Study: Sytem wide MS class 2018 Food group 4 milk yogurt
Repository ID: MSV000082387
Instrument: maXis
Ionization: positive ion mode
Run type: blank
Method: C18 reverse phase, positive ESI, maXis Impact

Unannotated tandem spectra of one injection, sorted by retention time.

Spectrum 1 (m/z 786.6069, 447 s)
over 50%: 184.0728
20 to 50%: 605.5469
5 to 20%: 124.9985 603.5361 604.5450 606.5555 786.6038
up to 5%: 86.0952

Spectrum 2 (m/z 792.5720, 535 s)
over 50%: 184.0725 605.5505 606.5531
5 to 20%: 185.0766 267.2707 339.2837 352.2833 607.5555
up to 5%: 341.3067 604.5356

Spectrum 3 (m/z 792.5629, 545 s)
over 50%: 184.0726 605.5512
20 to 50%: 606.5547
5 to 20%: 185.0767 265.2526 341.3008 352.2812 607.5566
up to 5%: 604.5363

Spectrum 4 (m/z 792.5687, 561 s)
over 50%: 184.0730 605.5517
20 to 50%: 606.5569
5 to 20%: 125.0006 185.0762 265.2513 341.3051 352.2867 607.5557
up to 5%: 339.2885

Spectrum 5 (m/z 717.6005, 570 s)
over 50%: 717.6016
5 to 20%: 184.0756 411.3439 433.3326 439.3763 461.3565 579.5428 601.5134
up to 5%: 440.3858

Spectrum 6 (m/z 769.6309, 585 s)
over 50%: 184.0727
20 to 50%: 769.6322
5 to 20%: 185.0757 487.3798

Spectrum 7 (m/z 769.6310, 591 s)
over 50%: 184.0724
20 to 50%: 769.6358
5 to 20%: 146.9800 465.3989 487.3763 631.5629

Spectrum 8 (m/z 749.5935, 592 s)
over 50%: 184.0732
5 to 20%: 185.0760 605.5541 606.5504

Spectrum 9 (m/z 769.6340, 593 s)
over 50%: 184.0729
20 to 50%: 769.6353
up to 5%: 146.9830 465.3874 487.3832

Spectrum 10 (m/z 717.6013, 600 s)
over 50%: 717.5997
5 to 20%: 411.3464 439.3790 461.3596 579.5374 601.5164
up to 5%: 184.0728 412.3475 433.3265 434.3316 440.3803 577.5172 580.5339

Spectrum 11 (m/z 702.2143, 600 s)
over 50%: 285.0089 299.0626 355.0694 356.0710 359.0285
20 to 50%: 223.0643 225.0436 281.0497 301.0626 357.0695 429.0883
5 to 20%: 149.0442 286.0099 287.0095 303.0215 341.0163 360.0282 361.0309 371.1015 372.1030 431.0885

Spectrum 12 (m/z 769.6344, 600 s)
over 50%: 184.0720
20 to 50%: 769.6254
5 to 20%: 146.9798 185.0809
up to 5%: 465.3893

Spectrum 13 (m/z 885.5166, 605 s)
over 50%: 717.6017 743.6168
20 to 50%: 283.0179 718.6045 744.6227
5 to 20%: 305.9774 411.3506 605.5586 719.6078 745.6290 769.6382
up to 5%: 433.3284 439.3781 599.5061 627.5451

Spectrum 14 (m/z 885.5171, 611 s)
over 50%: 717.6000 718.6039 743.6171
20 to 50%: 283.0190 744.6243
5 to 20%: 305.9811 411.3517 461.3630 605.5578 719.6044 745.6290 769.6357
up to 5%: 599.5159 627.5363

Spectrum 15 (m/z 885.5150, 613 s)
over 50%: 717.6021 718.6058
20 to 50%: 743.6164 744.6181
5 to 20%: 283.0157 439.3736 601.5131 719.6030 745.6287
up to 5%: 305.9785 433.3320 579.5453 769.6337

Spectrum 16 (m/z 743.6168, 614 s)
over 50%: 743.6155
20 to 50%: 184.0740
5 to 20%: 439.3825 461.3582
up to 5%: 437.3615 440.3808 459.3409 465.3895 487.3777 601.5191 603.5372 605.5462 627.5346

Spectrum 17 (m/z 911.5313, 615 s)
over 50%: 743.6171 744.6208
5 to 20%: 305.9794 717.5919 745.6195 769.6337 770.6353
up to 5%: 173.9876

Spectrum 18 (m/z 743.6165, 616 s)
over 50%: 743.6171
20 to 50%: 184.0734
5 to 20%: 605.5540
up to 5%: 437.3645 438.3632 439.3819 440.3816 459.3433 461.3634 465.3952 493.4450 577.5216

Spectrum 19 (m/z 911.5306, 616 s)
over 50%: 743.6160
20 to 50%: 744.6218
5 to 20%: 173.9872 305.9823 717.5952 745.6277 769.6309 770.6368
up to 5%: 215.9969 718.6064 771.6334 909.5541

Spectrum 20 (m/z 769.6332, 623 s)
over 50%: 184.0722 769.6315
5 to 20%: 125.0013 146.9800 465.3914 466.4041 487.3794

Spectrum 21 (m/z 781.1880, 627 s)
over 50%: 781.1880
5 to 20%: 184.0731 355.0682
up to 5%: 223.0611 225.0421 281.0525 283.0522 285.0088 298.0842 299.0663 300.0648 301.0598 356.0667 357.0694 359.0299 360.0257 361.0231 371.1025 373.0888 430.0836 717.5988

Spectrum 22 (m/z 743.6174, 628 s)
over 50%: 743.6170
20 to 50%: 299.0604
5 to 20%: 149.0441 167.0570 184.0735 239.0950 281.0514 300.0622 355.0692 359.0262 360.0280 361.0274 415.0341 416.0425 437.3611 439.3826 461.3581
up to 5%: 147.0665 221.0845 225.0428 285.0110 301.0616 341.0199 343.0053 344.9765 345.9830 417.0356 429.0925 431.0856 459.3376 465.3939 503.1142 578.5244 599.4955 605.5610 627.5331

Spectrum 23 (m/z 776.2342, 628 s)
over 50%: 184.0732 355.0688
20 to 50%: 223.0601 285.0074 299.0631 356.0693 357.0713 359.0301 717.6047
5 to 20%: 149.0428 167.0574 185.0781 224.0627 225.0475 281.0486 297.0820 300.0583 301.0587 341.0280 342.0226 360.0285 371.1009 372.1032 373.0957 429.0858 430.0971 718.6022

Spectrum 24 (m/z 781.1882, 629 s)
over 50%: 781.1885
20 to 50%: 184.0716
5 to 20%: 299.0648 439.3758 717.6008 718.6053

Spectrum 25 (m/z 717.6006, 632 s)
over 50%: 717.5997
5 to 20%: 184.0718 411.3477 433.3266 439.3793 579.5326
up to 5%: 99.0821 461.3495 601.5089

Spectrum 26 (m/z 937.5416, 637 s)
over 50%: 769.6310 770.6355
20 to 50%: 771.6373
5 to 20%: 173.9864 215.9974 465.3875 743.6219 744.6213 772.6448 795.6545 797.6627
up to 5%: 717.5977 935.1861

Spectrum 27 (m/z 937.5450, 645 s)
over 50%: 769.6305
20 to 50%: 770.6383 771.6428
5 to 20%: 173.9901 215.9965 216.9238 465.3906 743.6128 744.6191 772.6581

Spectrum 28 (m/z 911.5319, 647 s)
over 50%: 743.6172 744.6215
5 to 20%: 745.6238 769.6387 770.6405

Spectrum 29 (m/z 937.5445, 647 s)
over 50%: 769.6345
20 to 50%: 770.6373
5 to 20%: 87.9772 173.9889 215.9991 743.6146 771.6411 878.7250
up to 5%: 798.6644

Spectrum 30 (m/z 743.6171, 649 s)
over 50%: 743.6160
5 to 20%: 439.3775 461.3595 605.5501
up to 5%: 151.1451 184.0765 437.3576 438.3686 459.3427 465.4091 606.5504 627.5309 628.5338

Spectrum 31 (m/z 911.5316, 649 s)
over 50%: 743.6165 744.6198
5 to 20%: 745.6207 769.6317

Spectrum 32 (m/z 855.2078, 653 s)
over 50%: 855.2075
5 to 20%: 299.0600 355.0710 356.0711 357.0690
up to 5%: 149.0438 223.0693 224.0604 225.0481 239.0955 282.0546 285.0109 286.0086 297.0784 300.0603 301.0619 358.0649 359.0293 359.0691 360.0292 361.0285 371.0999 373.0968 429.0913 430.0886 431.0872 432.0838 446.1229 717.6007 718.6219 743.6143 795.6528 796.6568 797.6656

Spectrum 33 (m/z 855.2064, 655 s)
over 50%: 855.2078
5 to 20%: 299.0637 355.0659 357.0736 717.5985 743.6263 795.6535
up to 5%: 223.0615 356.0693 359.0352 361.0177 372.1044 430.0931 718.6019 744.6342 797.6440

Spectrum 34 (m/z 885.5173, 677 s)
over 50%: 717.5999 718.6076
5 to 20%: 411.3501 719.6080 769.6253
up to 5%: 629.5466

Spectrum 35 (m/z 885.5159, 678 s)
over 50%: 717.6020 718.6022
5 to 20%: 411.3470 433.3268 719.6167 743.6124 769.6385 770.6321
up to 5%: 717.5049 882.7307 883.7178

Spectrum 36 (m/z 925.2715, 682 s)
over 50%: 355.0701
20 to 50%: 299.0623 356.0716 359.0278 371.1011 429.0875 430.0883
5 to 20%: 149.0413 158.9626 167.0525 223.0629 224.0695 225.0439 281.0497 285.0085 297.0824 300.0602 301.0587 341.0235 342.0215 357.0685 358.0690 360.0283 361.0309 372.1018 373.0938 415.0333 431.0844 445.1156 446.1206 447.1215 770.6337 923.7694
up to 5%: 432.0853 795.6373 922.7579

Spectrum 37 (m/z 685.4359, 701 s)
over 50%: 685.4363
up to 5%: 295.8953

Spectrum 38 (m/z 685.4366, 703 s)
over 50%: 685.4368
up to 5%: 685.5917

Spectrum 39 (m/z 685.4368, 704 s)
over 50%: 685.4360

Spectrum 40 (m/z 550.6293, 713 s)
over 50%: 550.6287
up to 5%: 298.3438
